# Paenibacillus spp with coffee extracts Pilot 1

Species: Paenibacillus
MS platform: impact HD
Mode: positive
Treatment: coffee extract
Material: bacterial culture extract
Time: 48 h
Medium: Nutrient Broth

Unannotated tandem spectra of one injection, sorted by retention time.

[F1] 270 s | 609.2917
```text
195.069 (100%)
119.059 (50%)
135.056 (21%)
196.072 (11%)
138.042 (8%)
120.061 (7%)
437.186 (5%)
476.178 (4%)
136.059 (3%)
107.057 (3%)
110.043 (3%)
494.190 (3%)
147.044 (3%)
129.077 (2%)
127.062 (2%)
415.206 (2%)
117.042 (2%)
169.111 (2%)
351.177 (2%)
369.184 (2%)
91.025 (2%)
438.187 (2%)
```

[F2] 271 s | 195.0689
```text
138.042 (100%)
110.044 (31%)
195.069 (26%)
123.017 (17%)
83.029 (10%)
154.051 (4%)
109.012 (4%)
95.019 (3%)
121.002 (3%)
70.032 (3%)
98.029 (3%)
139.043 (3%)
124.086 (2%)
69.012 (2%)
97.010 (2%)
111.027 (1%)
132.933 (1%)
111.047 (1%)
169.111 (1%)
81.013 (1%)
150.945 (1%)
149.036 (1%)
```

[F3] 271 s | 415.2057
```text
119.059 (100%)
135.055 (15%)
107.057 (13%)
155.060 (12%)
120.061 (11%)
315.174 (10%)
110.043 (6%)
91.024 (6%)
136.056 (5%)
129.076 (5%)
297.164 (5%)
195.069 (4%)
86.065 (4%)
108.061 (3%)
84.051 (3%)
371.198 (2%)
316.181 (2%)
117.043 (2%)
223.113 (2%)
105.041 (2%)
70.031 (2%)
103.025 (2%)
```

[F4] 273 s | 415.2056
```text
119.059 (100%)
107.058 (13%)
135.055 (12%)
120.059 (11%)
110.044 (10%)
155.058 (10%)
315.172 (9%)
129.077 (9%)
86.065 (7%)
105.042 (5%)
391.132 (4%)
136.052 (4%)
91.022 (4%)
104.032 (4%)
254.133 (4%)
102.028 (4%)
112.063 (4%)
197.077 (4%)
104.963 (4%)
84.012 (3%)
84.049 (3%)
216.935 (3%)
```

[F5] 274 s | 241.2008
```text
98.946 (100%)
116.959 (91%)
134.973 (30%)
152.985 (19%)
107.058 (13%)
111.053 (11%)
79.021 (10%)
154.053 (8%)
135.093 (7%)
109.072 (7%)
121.074 (6%)
91.024 (6%)
110.044 (6%)
97.035 (6%)
120.054 (5%)
83.056 (5%)
181.077 (5%)
95.058 (4%)
99.949 (4%)
```

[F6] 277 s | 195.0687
```text
138.041 (100%)
107.032 (44%)
110.044 (29%)
195.069 (26%)
151.099 (23%)
123.017 (20%)
108.039 (12%)
83.029 (8%)
135.068 (8%)
193.152 (8%)
136.074 (6%)
150.092 (6%)
139.044 (6%)
70.031 (5%)
154.051 (5%)
109.012 (5%)
109.047 (4%)
152.104 (3%)
98.030 (3%)
69.011 (3%)
149.084 (2%)
111.027 (2%)
```

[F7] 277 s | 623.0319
```text
540.004 (100%)
623.032 (80%)
477.986 (36%)
558.016 (31%)
475.990 (24%)
393.963 (22%)
455.983 (18%)
415.966 (15%)
413.970 (15%)
331.944 (12%)
541.006 (10%)
351.952 (9%)
289.930 (7%)
457.979 (7%)
353.948 (5%)
311.937 (5%)
329.947 (5%)
287.936 (4%)
395.958 (4%)
290.916 (4%)
291.927 (4%)
411.975 (4%)
```

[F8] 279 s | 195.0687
```text
138.042 (100%)
107.032 (31%)
195.069 (30%)
110.043 (27%)
151.099 (19%)
123.017 (19%)
83.029 (8%)
108.039 (7%)
135.067 (6%)
136.075 (6%)
150.092 (5%)
193.152 (5%)
139.045 (5%)
109.012 (4%)
98.031 (4%)
154.050 (3%)
178.127 (3%)
109.047 (3%)
111.047 (2%)
69.011 (2%)
121.050 (2%)
152.102 (2%)
```

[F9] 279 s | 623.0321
```text
540.004 (100%)
623.031 (82%)
477.986 (40%)
558.014 (34%)
393.963 (24%)
475.988 (22%)
455.983 (18%)
415.965 (15%)
413.971 (15%)
331.944 (13%)
541.006 (9%)
351.951 (8%)
457.977 (8%)
289.931 (7%)
125.965 (5%)
395.959 (5%)
373.958 (5%)
290.915 (5%)
269.924 (4%)
287.935 (4%)
311.937 (4%)
559.018 (4%)
```

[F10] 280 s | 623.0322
```text
540.004 (100%)
623.031 (78%)
477.986 (40%)
558.015 (33%)
393.964 (26%)
475.990 (26%)
455.983 (22%)
413.971 (16%)
415.966 (15%)
331.944 (15%)
351.951 (10%)
289.931 (9%)
541.008 (8%)
457.977 (7%)
353.947 (6%)
125.965 (5%)
269.924 (5%)
333.940 (5%)
291.926 (5%)
290.918 (4%)
287.935 (4%)
329.948 (4%)
```

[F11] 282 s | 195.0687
```text
138.042 (100%)
110.043 (28%)
151.099 (27%)
108.040 (24%)
195.068 (24%)
107.032 (23%)
123.017 (16%)
135.067 (11%)
150.092 (10%)
193.150 (9%)
83.029 (6%)
109.012 (6%)
136.074 (6%)
109.047 (5%)
149.084 (5%)
139.044 (4%)
121.049 (4%)
154.049 (3%)
152.102 (3%)
98.031 (3%)
124.087 (2%)
69.011 (2%)
```

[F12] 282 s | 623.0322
```text
540.004 (100%)
623.032 (84%)
477.986 (40%)
558.014 (34%)
475.990 (23%)
393.964 (23%)
455.981 (20%)
413.970 (16%)
415.966 (16%)
331.944 (13%)
541.006 (9%)
351.951 (9%)
289.931 (9%)
457.978 (6%)
395.959 (5%)
290.916 (5%)
353.946 (5%)
478.983 (5%)
329.948 (5%)
333.940 (5%)
287.936 (4%)
291.927 (4%)
```

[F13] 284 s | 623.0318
```text
540.004 (100%)
623.031 (83%)
477.985 (40%)
558.015 (35%)
393.963 (25%)
475.990 (24%)
455.983 (19%)
413.970 (14%)
415.966 (13%)
331.943 (13%)
541.005 (10%)
351.952 (9%)
289.931 (7%)
457.980 (6%)
395.960 (5%)
353.948 (5%)
290.916 (5%)
291.927 (5%)
329.947 (4%)
269.922 (4%)
125.965 (4%)
287.935 (4%)
```

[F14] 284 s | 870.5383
```text
325.201 (100%)
438.292 (80%)
320.151 (78%)
86.066 (28%)
439.294 (19%)
321.155 (19%)
155.059 (17%)
326.205 (17%)
551.378 (11%)
297.205 (10%)
433.234 (7%)
223.093 (5%)
410.298 (4%)
327.208 (3%)
298.209 (3%)
552.387 (3%)
440.297 (2%)
411.299 (2%)
70.032 (2%)
156.062 (2%)
120.052 (2%)
322.154 (2%)
```

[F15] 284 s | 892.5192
```text
892.518 (100%)
745.452 (14%)
746.451 (4%)
747.453 (2%)
727.423 (1%)
455.223 (1%)
183.130 (1%)
890.465 (1%)
573.356 (1%)
229.138 (1%)
688.424 (1%)
326.200 (1%)
```

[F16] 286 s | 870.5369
```text
438.290 (100%)
320.151 (97%)
325.202 (79%)
86.065 (32%)
439.293 (25%)
155.057 (24%)
326.206 (16%)
551.376 (12%)
433.239 (11%)
321.151 (9%)
297.207 (9%)
410.289 (4%)
552.380 (4%)
792.481 (4%)
195.070 (3%)
171.056 (3%)
327.207 (3%)
193.079 (3%)
393.204 (3%)
434.248 (3%)
199.162 (3%)
440.295 (3%)
```

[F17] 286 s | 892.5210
```text
892.519 (100%)
745.454 (9%)
746.458 (4%)
320.145 (2%)
120.053 (2%)
321.154 (2%)
```

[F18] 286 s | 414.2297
```text
414.229 (100%)
396.219 (48%)
120.054 (18%)
329.160 (11%)
397.221 (11%)
110.043 (10%)
195.069 (9%)
119.059 (9%)
210.206 (8%)
84.049 (8%)
121.058 (7%)
129.078 (7%)
155.058 (6%)
112.057 (6%)
113.041 (6%)
311.179 (6%)
175.097 (5%)
133.040 (5%)
107.055 (5%)
183.092 (5%)
194.074 (5%)
70.032 (5%)
```

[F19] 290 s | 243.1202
```text
98.946 (100%)
116.959 (58%)
134.972 (30%)
120.055 (17%)
152.985 (13%)
154.051 (10%)
110.042 (6%)
84.050 (5%)
198.101 (4%)
243.123 (4%)
98.029 (4%)
```

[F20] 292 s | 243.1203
```text
98.946 (100%)
116.959 (40%)
134.972 (23%)
120.054 (15%)
152.985 (15%)
154.050 (14%)
199.103 (12%)
124.061 (11%)
198.094 (9%)
98.031 (6%)
241.153 (5%)
120.955 (5%)
185.087 (4%)
121.048 (4%)
144.059 (3%)
```

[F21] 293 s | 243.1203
```text
98.946 (100%)
116.959 (65%)
134.971 (22%)
120.055 (17%)
154.051 (14%)
152.985 (10%)
124.060 (6%)
150.091 (3%)
```

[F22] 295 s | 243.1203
```text
98.946 (100%)
116.959 (52%)
134.972 (19%)
120.054 (13%)
152.983 (12%)
199.103 (9%)
154.052 (8%)
198.096 (6%)
98.030 (5%)
102.942 (4%)
172.088 (4%)
124.060 (4%)
91.023 (4%)
139.976 (3%)
93.040 (3%)
157.991 (3%)
```

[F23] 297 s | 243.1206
```text
98.945 (100%)
116.960 (63%)
134.972 (43%)
120.056 (17%)
152.985 (15%)
98.029 (10%)
124.062 (8%)
84.048 (8%)
154.052 (8%)
172.090 (7%)
99.948 (5%)
120.951 (5%)
158.003 (4%)
95.055 (4%)
103.024 (4%)
102.939 (4%)
```

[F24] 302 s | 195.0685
```text
138.042 (100%)
110.043 (28%)
195.068 (25%)
123.016 (17%)
83.029 (9%)
154.051 (4%)
109.012 (4%)
139.045 (3%)
70.032 (3%)
98.031 (3%)
69.011 (2%)
111.028 (2%)
124.086 (2%)
81.012 (1%)
150.947 (1%)
```

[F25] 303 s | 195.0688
```text
138.042 (100%)
110.044 (26%)
195.069 (22%)
123.016 (13%)
83.029 (5%)
98.031 (4%)
109.012 (4%)
154.051 (4%)
70.032 (3%)
139.045 (2%)
124.088 (2%)
69.011 (2%)
81.012 (1%)
111.028 (1%)
```

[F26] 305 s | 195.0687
```text
138.042 (100%)
195.068 (28%)
110.044 (28%)
123.017 (14%)
83.029 (9%)
109.011 (5%)
139.045 (4%)
98.031 (3%)
154.048 (3%)
111.028 (2%)
70.033 (2%)
124.085 (2%)
69.011 (2%)
81.013 (1%)
111.048 (1%)
```

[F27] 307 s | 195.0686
```text
138.042 (100%)
110.043 (26%)
195.069 (24%)
123.016 (18%)
83.029 (7%)
109.012 (6%)
154.051 (4%)
98.030 (3%)
70.032 (2%)
139.044 (2%)
69.011 (2%)
111.029 (2%)
153.044 (1%)
```

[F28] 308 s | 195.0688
```text
138.042 (100%)
110.043 (30%)
195.069 (26%)
123.016 (22%)
83.029 (9%)
139.044 (4%)
109.011 (4%)
69.011 (3%)
98.031 (3%)
111.028 (3%)
154.049 (3%)
81.013 (3%)
124.087 (2%)
70.031 (2%)
111.046 (1%)
97.010 (1%)
68.004 (1%)
```

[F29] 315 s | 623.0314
```text
540.004 (100%)
623.032 (77%)
477.985 (38%)
558.015 (36%)
475.990 (26%)
393.963 (26%)
455.982 (24%)
413.971 (19%)
331.944 (13%)
415.967 (13%)
351.950 (10%)
541.006 (10%)
457.979 (8%)
289.931 (8%)
269.923 (7%)
290.915 (6%)
287.935 (6%)
373.957 (5%)
125.965 (5%)
478.982 (5%)
291.927 (5%)
353.946 (5%)
```

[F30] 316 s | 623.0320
```text
540.004 (100%)
623.031 (74%)
477.985 (42%)
558.015 (33%)
393.963 (30%)
475.990 (25%)
455.984 (21%)
413.970 (17%)
331.944 (15%)
415.967 (15%)
351.952 (10%)
541.006 (10%)
289.931 (10%)
457.978 (8%)
353.948 (6%)
269.924 (6%)
329.949 (5%)
290.915 (5%)
373.956 (5%)
125.966 (5%)
291.926 (4%)
287.936 (4%)
```

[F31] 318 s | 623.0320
```text
540.004 (100%)
623.031 (75%)
477.984 (35%)
558.014 (33%)
393.963 (25%)
475.989 (21%)
455.982 (20%)
413.971 (16%)
331.944 (15%)
415.966 (14%)
351.951 (9%)
541.008 (9%)
289.931 (9%)
457.979 (7%)
373.956 (6%)
287.936 (5%)
290.915 (5%)
353.948 (5%)
269.924 (5%)
395.961 (5%)
125.966 (4%)
291.926 (4%)
```

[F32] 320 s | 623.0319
```text
540.004 (100%)
623.031 (71%)
477.985 (40%)
558.015 (34%)
475.990 (25%)
393.964 (24%)
455.983 (22%)
413.971 (16%)
331.943 (16%)
415.967 (15%)
351.951 (11%)
541.005 (10%)
289.932 (8%)
457.979 (7%)
373.957 (6%)
269.923 (6%)
333.939 (6%)
353.947 (5%)
329.947 (5%)
287.935 (5%)
395.958 (5%)
290.914 (5%)
```

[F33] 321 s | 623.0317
```text
540.004 (100%)
623.031 (78%)
477.985 (37%)
558.015 (33%)
475.990 (24%)
393.963 (23%)
455.983 (22%)
331.944 (17%)
413.971 (17%)
415.966 (15%)
351.951 (10%)
541.008 (9%)
289.931 (7%)
457.980 (6%)
373.956 (5%)
287.936 (5%)
269.924 (5%)
353.946 (5%)
329.948 (5%)
395.959 (5%)
125.965 (5%)
311.937 (5%)
```

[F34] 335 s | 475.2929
```text
251.032 (100%)
307.098 (77%)
363.164 (65%)
308.101 (21%)
364.166 (14%)
252.034 (14%)
104.964 (9%)
147.094 (6%)
128.927 (5%)
473.338 (5%)
184.865 (3%)
186.975 (3%)
174.998 (3%)
172.956 (3%)
269.045 (3%)
325.108 (3%)
```

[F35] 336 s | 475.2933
```text
251.032 (100%)
307.098 (65%)
363.162 (43%)
308.103 (19%)
252.037 (15%)
364.164 (13%)
104.964 (4%)
186.974 (3%)
172.959 (3%)
325.110 (3%)
419.229 (2%)
176.049 (2%)
147.094 (2%)
195.071 (2%)
```

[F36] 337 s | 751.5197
```text
751.519 (100%)
519.256 (17%)
520.263 (14%)
363.163 (11%)
230.943 (8%)
307.095 (6%)
86.066 (6%)
214.948 (5%)
70.030 (5%)
200.928 (5%)
```

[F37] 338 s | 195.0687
```text
138.041 (100%)
110.043 (33%)
195.068 (25%)
123.016 (16%)
83.029 (12%)
109.012 (6%)
98.029 (5%)
154.051 (5%)
139.044 (4%)
70.032 (3%)
111.027 (3%)
124.086 (2%)
153.043 (2%)
169.113 (2%)
69.010 (1%)
100.046 (1%)
```

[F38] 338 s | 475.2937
```text
251.032 (100%)
307.098 (82%)
363.163 (61%)
252.036 (17%)
308.101 (14%)
364.166 (14%)
419.229 (3%)
147.094 (3%)
104.964 (3%)
365.169 (2%)
325.110 (2%)
309.105 (2%)
420.234 (2%)
269.044 (2%)
128.928 (1%)
253.037 (1%)
172.959 (1%)
```

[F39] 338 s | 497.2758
```text
497.276 (100%)
441.211 (43%)
442.211 (12%)
443.214 (3%)
385.146 (3%)
386.150 (3%)
195.066 (3%)
268.987 (3%)
184.870 (3%)
```

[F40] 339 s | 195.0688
```text
138.042 (100%)
195.068 (35%)
110.044 (26%)
123.016 (16%)
83.029 (10%)
109.012 (6%)
98.030 (5%)
139.044 (4%)
154.051 (4%)
111.027 (2%)
70.032 (2%)
69.009 (2%)
95.030 (2%)
132.933 (2%)
124.086 (2%)
169.115 (1%)
97.009 (1%)
100.048 (1%)
82.020 (1%)
112.002 (1%)
```

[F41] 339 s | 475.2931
```text
251.032 (100%)
307.098 (77%)
363.163 (51%)
308.103 (18%)
252.036 (16%)
364.167 (13%)
174.993 (3%)
147.094 (3%)
419.225 (3%)
269.046 (2%)
309.105 (2%)
325.109 (2%)
104.966 (2%)
365.172 (1%)
253.039 (1%)
381.171 (1%)
186.976 (1%)
```

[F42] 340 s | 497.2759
```text
497.274 (100%)
441.211 (33%)
442.214 (15%)
385.146 (4%)
195.068 (3%)
104.965 (2%)
172.961 (2%)
```

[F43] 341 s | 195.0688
```text
138.042 (100%)
110.043 (30%)
195.068 (27%)
123.016 (17%)
83.029 (8%)
154.049 (5%)
139.046 (5%)
109.013 (3%)
98.031 (3%)
70.032 (2%)
69.012 (2%)
141.113 (2%)
72.050 (1%)
100.046 (1%)
111.027 (1%)
82.020 (1%)
```

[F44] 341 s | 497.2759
```text
497.275 (100%)
441.211 (34%)
442.212 (16%)
186.974 (4%)
```

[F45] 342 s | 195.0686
```text
138.041 (100%)
195.068 (27%)
110.043 (20%)
123.017 (19%)
83.028 (9%)
109.011 (5%)
98.031 (4%)
139.046 (4%)
154.052 (3%)
70.032 (3%)
69.011 (3%)
111.030 (2%)
169.112 (2%)
124.019 (1%)
135.065 (1%)
```

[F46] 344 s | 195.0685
```text
138.042 (100%)
110.044 (27%)
195.068 (25%)
123.017 (17%)
83.029 (8%)
109.011 (6%)
154.051 (5%)
98.030 (4%)
124.086 (3%)
139.041 (3%)
81.012 (2%)
169.111 (2%)
69.010 (2%)
111.027 (2%)
70.032 (2%)
106.998 (1%)
```

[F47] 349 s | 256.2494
```text
256.249 (100%)
88.046 (16%)
102.064 (16%)
104.963 (6%)
```

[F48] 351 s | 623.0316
```text
540.004 (100%)
623.031 (73%)
477.985 (39%)
558.016 (32%)
455.982 (23%)
393.963 (22%)
475.990 (21%)
413.970 (17%)
415.967 (14%)
331.944 (14%)
541.006 (9%)
351.952 (9%)
289.932 (9%)
457.978 (7%)
291.927 (6%)
353.948 (5%)
329.949 (4%)
395.960 (4%)
269.923 (4%)
478.983 (4%)
290.913 (4%)
125.965 (4%)
```

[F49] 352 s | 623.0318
```text
540.004 (100%)
623.032 (75%)
477.985 (34%)
558.015 (33%)
393.964 (27%)
475.990 (24%)
455.982 (20%)
413.971 (16%)
415.965 (14%)
331.944 (13%)
541.006 (9%)
351.951 (8%)
289.931 (8%)
287.935 (6%)
457.980 (5%)
291.926 (5%)
269.923 (5%)
125.966 (5%)
309.941 (4%)
290.913 (4%)
373.957 (4%)
395.955 (4%)
```

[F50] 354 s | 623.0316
```text
540.004 (100%)
623.032 (85%)
477.985 (38%)
558.015 (33%)
393.964 (28%)
475.990 (24%)
455.983 (21%)
413.972 (15%)
331.944 (14%)
415.967 (14%)
351.952 (11%)
541.004 (10%)
289.930 (9%)
457.981 (7%)
353.948 (5%)
269.924 (5%)
287.937 (5%)
290.917 (5%)
395.960 (5%)
333.941 (4%)
329.948 (4%)
373.956 (4%)
```

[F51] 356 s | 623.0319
```text
540.004 (100%)
623.032 (78%)
477.985 (36%)
558.015 (31%)
455.983 (21%)
475.989 (21%)
393.964 (20%)
413.970 (16%)
415.966 (14%)
331.943 (12%)
541.007 (10%)
289.931 (9%)
351.952 (8%)
291.926 (6%)
395.958 (5%)
329.948 (5%)
457.979 (5%)
269.923 (5%)
287.935 (5%)
478.984 (4%)
353.946 (4%)
373.954 (4%)
```

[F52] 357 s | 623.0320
```text
540.004 (100%)
623.031 (71%)
477.985 (37%)
558.014 (31%)
393.963 (24%)
475.989 (21%)
455.984 (19%)
415.968 (16%)
331.944 (14%)
413.971 (13%)
289.930 (10%)
351.950 (9%)
541.008 (8%)
457.978 (8%)
329.948 (5%)
353.947 (5%)
290.917 (5%)
395.959 (5%)
269.923 (5%)
373.955 (4%)
333.939 (4%)
125.966 (4%)
```

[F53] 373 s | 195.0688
```text
138.042 (100%)
110.043 (30%)
195.069 (26%)
123.017 (16%)
83.028 (9%)
109.011 (6%)
154.051 (4%)
139.044 (4%)
81.012 (3%)
116.943 (3%)
98.030 (3%)
72.048 (2%)
97.011 (2%)
```

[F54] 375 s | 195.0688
```text
138.041 (100%)
195.068 (23%)
110.044 (21%)
123.016 (14%)
83.029 (13%)
98.031 (5%)
139.044 (5%)
109.011 (5%)
69.011 (4%)
154.051 (3%)
72.046 (2%)
169.112 (2%)
124.086 (1%)
```

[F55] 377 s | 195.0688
```text
138.041 (100%)
110.043 (29%)
195.068 (26%)
123.017 (15%)
83.029 (6%)
109.013 (5%)
139.044 (4%)
69.010 (3%)
154.052 (3%)
98.030 (2%)
124.086 (2%)
95.019 (2%)
108.028 (2%)
136.022 (2%)
111.027 (2%)
169.108 (2%)
141.116 (2%)
70.032 (2%)
```

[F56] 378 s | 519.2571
```text
519.256 (100%)
444.375 (18%)
123.090 (12%)
517.471 (12%)
381.289 (9%)
184.870 (8%)
446.396 (5%)
128.925 (5%)
445.384 (4%)
104.964 (4%)
```

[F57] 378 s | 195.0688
```text
138.041 (100%)
110.043 (33%)
195.068 (25%)
123.017 (15%)
83.029 (5%)
98.030 (4%)
109.013 (3%)
139.048 (3%)
124.086 (3%)
111.046 (2%)
69.012 (2%)
97.011 (2%)
154.051 (2%)
108.026 (2%)
153.044 (2%)
181.055 (2%)
```

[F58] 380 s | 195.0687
```text
138.042 (100%)
195.068 (29%)
110.043 (24%)
123.016 (17%)
83.029 (13%)
139.045 (5%)
109.011 (4%)
69.009 (4%)
98.032 (4%)
154.049 (3%)
70.030 (2%)
111.025 (2%)
100.049 (2%)
```

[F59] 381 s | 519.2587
```text
519.258 (100%)
123.091 (22%)
444.373 (13%)
517.473 (9%)
184.869 (7%)
446.393 (7%)
381.289 (6%)
252.864 (4%)
104.963 (4%)
64.945 (3%)
```

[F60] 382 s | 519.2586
```text
519.257 (100%)
123.091 (11%)
444.376 (9%)
517.471 (9%)
184.870 (9%)
381.293 (6%)
445.383 (5%)
446.394 (4%)
378.322 (4%)
447.390 (3%)
```

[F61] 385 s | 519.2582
```text
519.258 (100%)
444.379 (11%)
184.870 (10%)
517.473 (6%)
446.398 (6%)
123.089 (5%)
445.377 (3%)
242.836 (3%)
480.261 (3%)
```

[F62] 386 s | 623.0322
```text
540.004 (100%)
623.032 (73%)
477.985 (42%)
558.016 (32%)
475.990 (24%)
393.962 (23%)
455.984 (21%)
413.971 (17%)
331.944 (16%)
415.968 (13%)
351.951 (11%)
289.931 (10%)
541.004 (9%)
373.956 (6%)
457.981 (6%)
291.927 (6%)
353.947 (6%)
125.966 (6%)
333.939 (5%)
287.936 (5%)
349.953 (5%)
292.909 (5%)
```

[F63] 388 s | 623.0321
```text
540.004 (100%)
623.031 (62%)
477.985 (43%)
558.014 (35%)
393.962 (26%)
475.991 (25%)
455.982 (22%)
413.971 (17%)
415.966 (16%)
351.951 (11%)
541.007 (11%)
289.931 (11%)
331.945 (11%)
457.977 (8%)
373.957 (7%)
290.913 (6%)
353.947 (6%)
287.935 (5%)
291.924 (5%)
411.976 (5%)
125.965 (5%)
395.962 (5%)
```
